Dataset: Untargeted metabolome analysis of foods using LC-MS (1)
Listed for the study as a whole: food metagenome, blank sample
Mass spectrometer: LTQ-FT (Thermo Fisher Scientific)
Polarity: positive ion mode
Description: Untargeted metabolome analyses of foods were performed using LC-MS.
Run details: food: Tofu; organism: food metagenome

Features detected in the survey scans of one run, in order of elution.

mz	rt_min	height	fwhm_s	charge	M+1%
747.085	49.44	3.2e4	29	-	-
515.541	49.44	3.1e4	9	-	-
748.640	49.44	3.0e4	29	-	-
1054.253	49.44	2.9e4	19	1	49
1122.353	49.44	2.8e4	21	-	-
522.732	49.44	2.7e4	11	-	-
1381.096	49.44	2.5e4	19	-	-
562.070	49.44	2.2e4	31	-	-
1059.210	49.44	2.2e4	17	1	51
1061.185	49.47	4.4e4	19	1	53
1120.605	49.47	3.7e4	25	-	-
1124.106	49.47	3.1e4	25	-	-
1127.630	49.47	2.9e4	25	-	-
394.620	49.47	2.6e4	27	-	-
1125.866	49.47	2.5e4	25	-	-
675.747	49.47	2.3e4	31	-	-
614.061	49.51	1.0e5	35	1	30
843.093	49.51	4.5e4	29	-	-
690.560	49.51	4.1e4	27	-	-
613.835	49.51	3.6e4	34	-	-
789.206	49.51	2.8e4	36	-	-
598.089	49.51	2.2e4	27	-	-
570.342	49.54	2.6e4	25	1	36
943.531	49.60	3.6e4	15	1	46
1207.584	49.60	2.3e4	9	1	74
433.098	49.63	8.1e4	15	1	15
959.525	49.63	8.0e4	17	1	48
415.088	49.63	6.3e4	9	1	23
648.820	49.63	3.7e4	10	-	-
626.173	49.66	8.4e4	17	1	26
591.136	49.66	5.3e4	17	1	30
1207.614	49.69	2.5e4	15	-	-
1237.627	49.79	2.5e4	16	1	52
1105.547	49.79	2.4e4	16	1	62
1267.638	49.79	2.3e4	16	1	64
677.321	49.89	7.3e4	23	2	75
975.519	49.92	6.7e4	25	1	56
748.351	49.92	2.9e4	12	3	106
1122.034	49.96	1.0e5	14	2	134
945.509	49.96	4.8e4	36	1	47
1353.638	49.96	3.9e4	16	1	64
748.357	49.96	2.6e4	12	3	118
1091.504	49.96	2.5e4	16	1	50
549.125	50.06	3.2e4	18	1	28
1251.643	50.13	6.3e4	15	1	64
631.298	50.13	4.5e4	13	2	69
648.318	50.16	6.6e4	13	2	57
596.162	50.20	8.5e4	36	1	26
1097.245	50.20	7.7e4	15	1	49
521.120	50.20	5.2e4	13	1	21
579.135	50.23	8.7e4	38	1	27
561.125	50.23	4.6e4	35	1	29
385.077	50.23	4.5e4	38	1	17
537.125	50.27	4.3e4	34	1	30
403.087	50.27	2.9e4	40	1	18
1157.268	50.27	2.5e4	25	1	61
656.183	50.34	4.1e4	16	1	24
621.146	50.34	3.7e4	18	1	29
1149.573	50.34	2.4e4	20	1	68
1089.551	50.37	2.5e4	14	1	60
813.465	50.37	2.2e4	20	1	52
613.286	50.43	6.0e4	14	1	31
461.202	50.46	5.6e4	16	1	18
665.282	50.46	5.0e4	22	1	30
921.398	50.46	3.8e4	12	1	41
938.424	50.46	3.0e4	12	1	42
709.256	50.46	2.4e4	12	1	25
556.148	50.50	3.0e4	16	1	29
1293.616	50.50	2.8e4	16	1	60
717.297	50.53	4.9e4	12	1	33
519.244	50.53	2.9e4	12	1	24
536.270	50.53	2.4e4	12	-	-
415.123	50.60	6.6e4	18	1	17
1089.586	50.60	4.1e4	16	1	57
579.171	50.64	2.3e4	16	1	27
959.523	50.70	6.6e4	16	1	40
604.291	50.77	4.0e4	12	2	56
626.172	50.81	7.7e4	33	1	27
609.302	50.81	3.7e4	12	2	45
538.156	50.81	2.4e4	16	1	31
591.135	50.84	8.9e4	20	1	23
1217.600	50.84	3.3e4	15	1	66
957.508	50.87	3.3e4	17	1	51
973.503	50.87	2.7e4	23	1	54
945.508	50.94	4.3e4	24	1	48
811.303	50.94	4.0e4	15	1	40
561.124	50.98	3.3e4	25	-	-
1061.556	50.98	2.8e4	34	1	64
677.822	51.05	6.2e4	17	2	48
1251.607	51.05	5.2e4	13	2	131
678.323	51.05	2.6e4	23	-	-
247.081	51.05	2.2e4	17	-	-
575.289	51.09	7.9e4	15	2	58
1246.098	51.09	4.3e4	13	1	45
623.782	51.09	4.0e4	17	-	-
690.524	51.09	2.5e4	13	-	-
613.802	51.09	2.5e4	17	-	-
1299.618	51.13	7.3e4	13	2	125
1197.585	51.13	5.0e4	13	2	153
937.482	51.13	3.3e4	21	1	59
